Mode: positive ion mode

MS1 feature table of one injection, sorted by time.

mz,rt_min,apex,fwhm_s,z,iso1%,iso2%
139.987,2.44,4.0e3,25,-,-,-
381.609,2.44,3.9e3,2,2,31,-
529.789,2.45,8.8e3,2,2,56,-
155.154,2.45,8.0e3,3,-,-,-
504.935,2.45,6.0e3,3,-,-,-
236.992,2.45,3.0e3,2,-,-,-
316.211,2.45,5.2e3,2,-,-,-
361.677,2.45,5.0e3,2,-,-,-
126.989,2.45,3.8e3,89,-,-,-
517.302,2.46,3.9e3,3,-,-,-
622.314,2.46,4.8e3,3,2,69,-
272.933,2.47,8.5e3,13,-,-,-
434.874,2.47,8.1e3,2,3,75,-
651.806,2.47,6.7e3,2,2,73,-
821.419,2.47,5.7e3,3,2,86,-
447.524,2.47,4.8e3,2,3,70,-
449.260,2.47,3.7e3,3,2,51,-
145.005,2.47,3.1e3,3,-,-,-
560.601,2.48,5.2e3,3,3,93,-
461.246,2.48,3.9e3,2,3,69,-
309.179,2.48,3.2e3,2,-,-,-
469.773,2.48,3.2e3,2,2,63,-
492.254,2.48,2.9e3,2,-,-,-
458.554,2.48,1.1e4,2,3,74,-
687.322,2.48,6.9e3,4,2,63,-
506.262,2.48,3.8e3,2,2,61,-
470.720,2.48,3.4e3,2,-,-,-
420.704,2.48,3.3e3,3,2,42,-
471.538,2.48,3.0e3,2,3,51,-
384.772,2.49,1.2e4,2,2,52,-
477.561,2.49,7.9e3,3,3,73,-
425.231,2.49,4.8e3,2,3,48,-
768.530,2.49,4.2e3,2,-,-,-
760.883,2.50,1.3e4,3,2,83,-
520.241,2.50,1.3e4,3,3,78,-
174.021,2.50,1.1e4,3,-,-,-
197.172,2.50,1.0e4,115,-,-,-
505.264,2.50,8.9e3,3,3,78,-
771.870,2.50,5.3e3,3,2,75,-
532.889,2.50,3.2e3,2,3,81,-
507.593,2.50,3.0e3,3,-,-,-
779.853,2.50,6.8e3,2,2,75,-
496.270,2.50,3.6e3,2,-,-,-
460.239,2.50,3.5e3,1,-,-,-
467.271,2.50,3.2e3,3,3,89,-
268.656,2.51,1.4e4,2,-,-,-
438.914,2.51,1.0e4,2,3,63,-
545.671,2.51,4.0e3,2,-,-,-
465.237,2.51,3.5e3,2,-,-,-
423.224,2.51,3.0e3,2,-,-,-
269.126,2.51,5.9e3,2,-,-,-
545.872,2.51,3.8e3,2,-,-,-
344.182,2.51,3.8e3,2,-,-,-
236.073,2.51,3.6e3,7,-,-,-
318.880,2.52,1.1e4,2,-,-,-
88.023,2.52,8.6e3,2,-,-,-
280.098,2.52,7.5e3,2,-,-,-
558.290,2.52,6.8e3,1,-,-,-
120.080,2.52,5.6e3,3,-,-,-
216.950,2.52,3.9e3,25,-,-,-
101.950,2.52,3.7e3,21,-,-,-
229.146,2.52,3.4e3,4,-,-,-
167.012,2.52,1.7e4,127,-,-,-
585.374,2.52,1.2e4,2,1,30,-
239.966,2.52,8.5e3,16,-,-,-
293.191,2.52,3.5e3,2,2,39,-
393.724,2.52,3.0e3,2,-,-,-
282.903,2.53,3.5e3,5,-,-,-
392.677,2.53,1.2e4,2,2,37,-
392.926,2.53,1.0e4,2,-,-,-
535.880,2.53,5.2e3,2,3,73,-
517.908,2.53,5.1e3,3,3,101,-
616.511,2.53,3.0e3,3,-,-,-
523.233,2.54,1.9e4,3,3,87,-
784.348,2.54,5.8e3,2,2,75,-
776.359,2.54,3.7e3,3,2,74,-
295.127,2.54,3.5e3,2,-,-,-
283.609,2.54,3.4e3,3,2,30,-
616.715,2.54,3.3e3,1,-,-,-
396.873,2.54,1.2e4,2,3,62,-
528.269,2.54,9.8e3,4,1,31,-
594.805,2.54,4.6e3,2,2,62,-
473.292,2.54,3.3e3,4,-,-,-
130.158,2.55,1.2e4,2,1,10,-
820.905,2.55,5.3e3,2,2,85,-
560.254,2.55,4.5e3,2,3,87,-
453.732,2.55,4.1e3,2,-,-,-
453.983,2.55,3.3e3,2,-,-,-
588.778,2.55,3.1e3,3,-,-,-
129.979,2.55,2.9e3,12,-,-,-
327.200,2.56,1.6e4,2,1,14,-
344.228,2.56,1.2e4,2,1,12,-
365.155,2.56,3.0e3,3,-,-,-
257.979,2.56,9.2e3,7,-,-,-
644.635,2.57,4.5e3,3,3,91,-
481.220,2.57,3.3e3,3,2,50,-
464.846,2.57,3.0e3,1,-,-,-
218.974,2.57,2.9e3,11,-,-,-
653.329,2.57,7.0e3,2,-,-,-
637.308,2.57,6.4e3,3,3,99,-
147.092,2.57,4.0e3,3,-,-,-
346.139,2.57,3.2e3,3,-,-,-
547.759,2.58,8.3e3,2,2,56,-
378.159,2.58,3.0e3,3,3,48,-
358.198,2.58,6.8e3,2,-,-,-
450.762,2.58,5.9e3,2,2,58,-
526.044,2.58,5.7e3,3,2,67,-
118.122,2.58,5.6e3,37,-,-,-
372.220,2.58,4.0e3,4,2,45,-
491.752,2.58,3.5e3,2,2,49,-
472.289,2.59,1.1e4,3,2,53,-
526.294,2.59,5.8e3,2,-,-,-
220.023,2.59,3.5e3,7,-,-,-
545.618,2.59,3.0e3,3,3,76,-
459.988,2.59,5.4e3,2,2,59,-
460.239,2.59,5.0e3,3,-,-,-
612.977,2.59,3.8e3,2,3,92,-
401.838,2.59,3.4e3,3,3,83,-
628.822,2.59,3.1e3,3,1,33,-
271.913,2.59,3.1e3,4,-,-,-
583.279,2.60,1.4e4,2,2,53,-
494.270,2.60,3.0e3,3,-,-,-
670.783,2.60,4.0e3,3,-,-,-
578.802,2.60,3.6e3,4,-,-,-
660.774,2.61,2.3e4,2,-,-,-
770.736,2.61,2.1e4,2,-,-,-
827.924,2.61,2.0e4,3,3,138,-
660.918,2.61,1.9e4,2,-,-,-
710.362,2.61,1.8e4,2,-,-,-
770.568,2.61,1.6e4,2,3,109,-
660.628,2.61,1.6e4,2,-,-,-
661.059,2.61,1.3e4,3,-,-,-
771.068,2.61,1.3e4,3,-,-,-
578.303,2.61,1.2e4,3,-,-,-
993.505,2.61,1.1e4,2,-,-,-
709.652,2.61,1.1e4,3,1,41,12
578.429,2.61,1.1e4,2,-,-,-
452.730,2.61,8.8e3,3,2,49,-
661.206,2.61,8.5e3,2,-,-,-
578.179,2.61,8.3e3,2,2,52,-
578.557,2.61,8.2e3,2,-,-,-
924.677,2.61,7.6e3,2,-,-,-
679.067,2.61,7.3e3,2,-,-,-
993.905,2.61,7.3e3,3,-,-,-
660.491,2.61,6.8e3,3,1,25,-
924.880,2.61,6.6e3,3,-,-,-
924.478,2.61,6.2e3,3,-,-,-
792.076,2.61,5.8e3,3,3,79,-
834.417,2.61,5.4e3,3,2,50,-
679.354,2.61,5.3e3,2,-,-,-
678.926,2.61,5.2e3,2,-,-,-
925.080,2.61,4.9e3,3,-,-,-
661.344,2.61,4.7e3,3,-,-,-
994.107,2.61,4.2e3,3,-,-,-
791.909,2.61,4.0e3,3,3,121,-
621.826,2.61,3.9e3,3,1,37,-
715.498,2.61,3.8e3,2,-,-,-
771.408,2.61,3.7e3,3,-,-,-
777.056,2.61,3.6e3,3,2,53,-
599.787,2.61,3.4e3,3,-,-,-
578.052,2.61,3.4e3,2,-,-,-
715.791,2.61,3.2e3,3,-,-,-
333.179,2.61,3.2e3,2,-,-,-
679.494,2.61,3.1e3,2,-,-,-
925.276,2.61,3.0e3,3,-,-,-
236.995,2.61,3.0e3,3,-,-,-
776.891,2.61,2.9e3,2,3,106,-
828.421,2.61,2.0e4,2,-,-,-
621.450,2.61,1.2e4,3,-,-,-
621.320,2.61,1.2e4,3,-,-,-
993.702,2.61,1.0e4,3,-,-,-
621.573,2.61,9.9e3,3,-,-,-
621.196,2.61,9.4e3,3,2,64,-
710.507,2.61,9.2e3,3,-,-,-
448.189,2.61,8.6e3,3,3,62,-
993.303,2.61,8.1e3,2,1,29,-
828.758,2.61,6.5e3,3,-,-,-
679.211,2.61,6.3e3,2,-,-,-
782.575,2.61,5.6e3,2,-,-,-
670.923,2.61,5.2e3,3,-,-,-
671.062,2.61,5.0e3,3,-,-,-
834.245,2.61,4.1e3,3,3,123,-
834.755,2.61,3.9e3,3,-,-,-
749.392,2.61,3.8e3,3,-,-,-
782.407,2.61,3.8e3,3,3,134,-
715.358,2.61,3.5e3,3,-,-,-
621.818,2.61,3.5e3,2,-,-,-
642.626,2.61,3.2e3,2,-,-,-
715.644,2.61,3.1e3,2,-,-,-
594.438,2.61,3.0e3,2,-,-,-
993.712,2.62,8.4e3,3,-,-,-
827.751,2.62,7.5e3,3,-,-,-
818.418,2.62,3.7e3,2,3,97,-
573.757,2.62,3.6e3,2,-,-,-
403.896,2.62,3.4e3,2,-,-,-
642.481,2.62,3.3e3,2,-,-,-
642.344,2.62,3.1e3,3,-,-,-
782.914,2.62,3.0e3,2,-,-,-
745.417,2.62,8.2e3,2,1,35,-
605.329,2.62,5.3e3,2,2,49,-
